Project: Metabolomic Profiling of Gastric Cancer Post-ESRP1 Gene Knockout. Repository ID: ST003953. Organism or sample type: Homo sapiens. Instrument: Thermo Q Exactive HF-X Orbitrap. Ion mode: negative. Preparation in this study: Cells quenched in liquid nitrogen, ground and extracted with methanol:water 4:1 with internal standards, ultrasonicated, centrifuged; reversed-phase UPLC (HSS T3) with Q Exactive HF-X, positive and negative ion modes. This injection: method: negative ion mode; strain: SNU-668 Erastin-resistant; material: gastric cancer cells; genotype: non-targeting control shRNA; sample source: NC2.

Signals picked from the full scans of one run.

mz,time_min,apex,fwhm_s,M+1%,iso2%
490.0703,6.36,1.2e6,2,-,-
768.5302,6.36,7.7e5,16,-,-
466.2928,6.36,6.2e5,2,-,-
552.1996,6.36,3.9e5,2,-,-
510.2146,6.36,3.3e5,2,-,-
624.3032,6.36,3.2e5,3,-,-
583.3352,6.36,1.9e6,5,28,-
738.4839,6.36,1.4e6,6,45,41
521.2597,6.36,1.1e6,2,-,-
748.5127,6.36,1.1e6,7,-,-
340.2851,6.36,9.6e5,2,-,-
255.2327,6.36,7.0e5,7,-,-
407.1867,6.36,6.6e5,6,-,-
520.2562,6.36,6.2e5,3,-,-
614.2750,6.36,5.5e5,5,58,76
403.2807,6.36,5.4e5,4,-,-
277.1225,6.36,3.7e5,11,-,-
413.1319,6.36,3.1e5,5,-,-
455.1166,6.36,2.8e5,5,-,-
356.2802,6.37,1.3e6,3,-,-
424.1767,6.37,1.2e6,5,25,-
688.4909,6.37,4.7e5,6,-,-
793.5187,6.37,4.2e5,6,-,-
567.2463,6.37,2.8e5,2,-,-
800.5434,6.38,1.4e6,7,-,-
225.2219,6.38,1.3e6,3,-,-
464.0734,6.38,1.1e6,2,-,-
199.7536,6.38,7.1e5,37,-,-
329.1860,6.38,6.9e5,3,-,-
158.8620,6.38,5.0e5,17,-,-
155.8289,6.38,2.9e5,23,-,-
307.2042,6.39,3.7e6,3,16,37
151.8732,6.39,1.9e6,29,-,-
406.2626,6.39,1.8e6,4,26,-
334.2231,6.39,1.3e6,3,-,-
367.2635,6.39,1.1e6,2,-,-
342.1984,6.39,8.3e5,6,-,-
360.2673,6.39,7.1e5,2,-,-
367.2431,6.39,4.7e5,6,-,-
226.2253,6.39,3.8e5,2,-,-
333.2199,6.40,2.3e6,3,-,-
358.2417,6.40,2.2e6,2,-,-
138.8891,6.40,1.1e6,12,-,-
360.2384,6.40,1.0e6,2,-,-
335.2167,6.40,9.0e5,2,-,-
365.2458,6.40,8.9e5,3,-,-
773.5328,6.40,6.6e5,9,-,-
416.0555,6.40,5.4e5,2,-,-
414.0584,6.40,5.0e5,2,-,-
339.3105,6.40,4.7e5,7,-,-
329.2329,6.40,3.4e5,7,-,-
330.2517,6.40,2.9e5,2,-,-
117.9276,6.40,3.1e6,15,8,-
450.2982,6.40,2.2e6,3,31,-
114.9330,6.40,1.5e6,12,-,-
384.2572,6.40,1.2e6,2,-,-
130.9280,6.40,1.1e6,13,-,-
253.2170,6.40,9.4e5,3,-,-
801.5471,6.40,7.2e5,7,51,-
740.5230,6.40,5.8e5,6,57,-
818.5340,6.40,5.0e5,10,-,-
255.8218,6.40,3.4e5,6,-,-
790.5147,6.41,2.0e6,7,71,45
87.0023,6.41,1.8e6,52,-,-
158.9370,6.41,1.3e6,16,-,-
391.2615,6.41,1.2e6,3,-,-
115.9242,6.41,5.0e5,4,-,-
207.0504,6.41,4.0e5,33,-,-
165.8357,6.41,3.7e5,12,-,-
70.9450,6.41,3.0e5,7,-,-
117.9180,6.42,2.5e6,23,-,-
329.2482,6.42,1.4e6,4,-,-
158.9390,6.42,1.1e6,5,-,-
118.9258,6.42,8.6e5,7,-,-
440.0735,6.42,8.0e5,5,-,-
321.2198,6.42,6.6e5,2,-,-
90.9870,6.42,5.7e5,21,-,-
365.2247,6.42,4.3e5,2,-,-
379.1574,6.42,3.8e5,4,-,-
130.8883,6.42,2.8e5,11,-,-
279.2326,6.43,1.3e6,3,-,-
159.0104,6.43,1.2e6,5,-,-
115.8962,6.43,1.1e6,17,-,-
98.9380,6.43,1.1e6,16,-,-
353.2151,6.43,8.1e5,6,-,-
538.2671,6.43,7.7e5,3,-,-
134.8875,6.43,6.3e5,5,-,-
367.2306,6.43,5.8e5,4,-,-
253.2533,6.43,5.2e5,4,-,-
136.9196,6.43,3.9e5,16,-,-
514.3051,6.43,3.2e5,4,-,-
183.9301,6.43,3.1e5,9,-,-
161.8748,6.43,2.9e5,15,-,-
372.2571,6.43,2.8e5,3,-,-
160.9730,6.44,3.3e6,19,-,-
136.8978,6.44,7.4e5,6,-,-
442.0707,6.44,6.5e5,4,-,-
202.8019,6.44,4.1e5,36,-,-
218.1027,6.44,3.6e5,4,-,-
155.9006,6.44,3.0e5,13,-,-
